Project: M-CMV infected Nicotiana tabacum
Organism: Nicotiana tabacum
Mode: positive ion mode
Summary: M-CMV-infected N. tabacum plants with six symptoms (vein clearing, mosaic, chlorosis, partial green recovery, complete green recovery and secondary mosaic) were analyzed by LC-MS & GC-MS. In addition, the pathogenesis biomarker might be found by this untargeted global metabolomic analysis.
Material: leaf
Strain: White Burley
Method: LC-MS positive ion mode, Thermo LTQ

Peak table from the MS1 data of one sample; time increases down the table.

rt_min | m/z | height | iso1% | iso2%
3.53 | 666.5 | 2.6e4 | - | -
3.53 | 327.3 | 2.2e4 | - | -
3.53 | 461.5 | 2.0e4 | - | -
3.53 | 776.6 | 1.6e4 | - | -
3.53 | 305.2 | 5.1e4 | - | -
3.53 | 350.2 | 2.5e4 | - | -
3.53 | 839.4 | 2.3e4 | - | -
3.53 | 292.3 | 2.0e4 | - | -
3.54 | 355.3 | 2.5e4 | - | -
3.55 | 344.3 | 3.4e4 | 38 | -
3.55 | 426.4 | 2.2e4 | - | -
3.55 | 412.3 | 1.8e4 | - | -
3.55 | 463.4 | 1.4e4 | - | -
3.55 | 453.5 | 1.4e4 | - | -
3.56 | 468.3 | 4.8e4 | - | -
3.56 | 652.5 | 4.6e4 | 31 | -
3.56 | 306.3 | 4.3e4 | - | -
3.56 | 473.5 | 3.6e4 | - | -
3.56 | 480.2 | 5.2e4 | - | -
3.56 | 518.3 | 4.6e4 | - | -
3.56 | 285.3 | 2.5e4 | - | -
3.56 | 481.6 | 1.4e4 | - | -
3.57 | 370.3 | 2.5e4 | - | -
3.57 | 523.5 | 2.3e4 | 51 | -
3.58 | 178.1 | 5.6e4 | - | -
3.58 | 166.2 | 5.2e4 | - | -
3.58 | 315.2 | 3.7e4 | - | -
3.58 | 294.2 | 2.8e4 | - | -
3.58 | 840.3 | 1.6e4 | - | -
3.58 | 298.2 | 1.5e4 | - | -
3.58 | 299.2 | 2.9e4 | - | -
3.58 | 406.3 | 2.6e4 | - | -
3.58 | 354.4 | 1.9e4 | - | -
3.58 | 407.3 | 1.8e4 | - | -
3.58 | 472.3 | 1.5e4 | - | -
3.59 | 612.3 | 4.3e4 | - | -
3.59 | 348.3 | 3.9e4 | - | -
3.59 | 611.1 | 3.5e4 | - | -
3.59 | 417.3 | 3.3e4 | - | -
3.59 | 448.1 | 3.0e4 | - | -
3.59 | 418.3 | 2.9e4 | - | -
3.59 | 411.5 | 2.7e4 | - | -
3.59 | 594.4 | 2.6e4 | - | -
3.59 | 457.6 | 2.3e4 | - | -
3.59 | 419.3 | 2.1e4 | - | -
3.59 | 758.1 | 1.5e4 | - | -
3.59 | 436.4 | 1.4e4 | - | -
3.59 | 376.6 | 8.3e4 | - | -
3.59 | 362.2 | 7.6e4 | 25 | -
3.59 | 594.1 | 6.7e4 | 58 | -
3.59 | 415.3 | 6.0e4 | - | -
3.59 | 380.1 | 5.8e4 | - | -
3.59 | 447.1 | 5.7e4 | - | -
3.59 | 612.0 | 5.2e4 | - | -
3.59 | 220.2 | 4.8e4 | - | -
3.59 | 381.4 | 4.6e4 | - | -
3.59 | 414.5 | 4.0e4 | - | -
3.59 | 579.2 | 3.5e4 | - | -
3.59 | 516.5 | 3.2e4 | - | -
3.59 | 270.2 | 3.0e4 | - | -
3.59 | 449.1 | 3.0e4 | - | -
3.59 | 316.3 | 2.6e4 | - | -
3.59 | 581.4 | 2.6e4 | - | -
3.59 | 338.3 | 2.6e4 | - | -
3.59 | 430.9 | 2.4e4 | - | -
3.59 | 375.1 | 1.8e4 | - | -
3.59 | 346.2 | 1.8e4 | - | -
3.59 | 275.3 | 1.8e4 | - | -
3.59 | 228.1 | 1.8e4 | - | -
3.59 | 349.4 | 1.7e4 | - | -
3.59 | 351.4 | 1.6e4 | - | -
3.59 | 308.2 | 1.6e4 | - | -
3.59 | 539.6 | 1.5e4 | - | -
3.59 | 801.5 | 1.5e4 | - | -
3.59 | 231.2 | 1.4e4 | - | -
3.59 | 540.5 | 1.4e4 | - | -
3.60 | 233.0 | 7.3e4 | - | -
3.60 | 448.5 | 5.6e4 | - | -
3.60 | 235.0 | 4.9e4 | - | -
3.60 | 337.2 | 4.8e4 | - | -
3.60 | 188.3 | 4.7e4 | - | -
3.60 | 210.1 | 4.6e4 | - | -
3.60 | 413.4 | 4.5e4 | - | -
3.60 | 165.2 | 4.3e4 | - | -
3.60 | 360.4 | 4.3e4 | - | -
3.60 | 416.3 | 3.6e4 | - | -
3.60 | 445.2 | 3.4e4 | - | -
3.60 | 221.2 | 2.9e4 | - | -
3.60 | 286.4 | 2.7e4 | - | -
3.60 | 315.5 | 2.6e4 | - | -
3.60 | 386.4 | 2.5e4 | - | -
3.60 | 580.2 | 2.4e4 | - | -
3.60 | 423.4 | 2.3e4 | - | -
3.60 | 441.4 | 2.2e4 | - | -
3.60 | 437.4 | 2.1e4 | - | -
3.60 | 289.1 | 2.0e4 | - | -
3.60 | 226.2 | 1.9e4 | - | -
3.60 | 665.3 | 1.8e4 | - | -
3.60 | 704.4 | 1.7e4 | - | -
3.60 | 321.3 | 1.7e4 | - | -
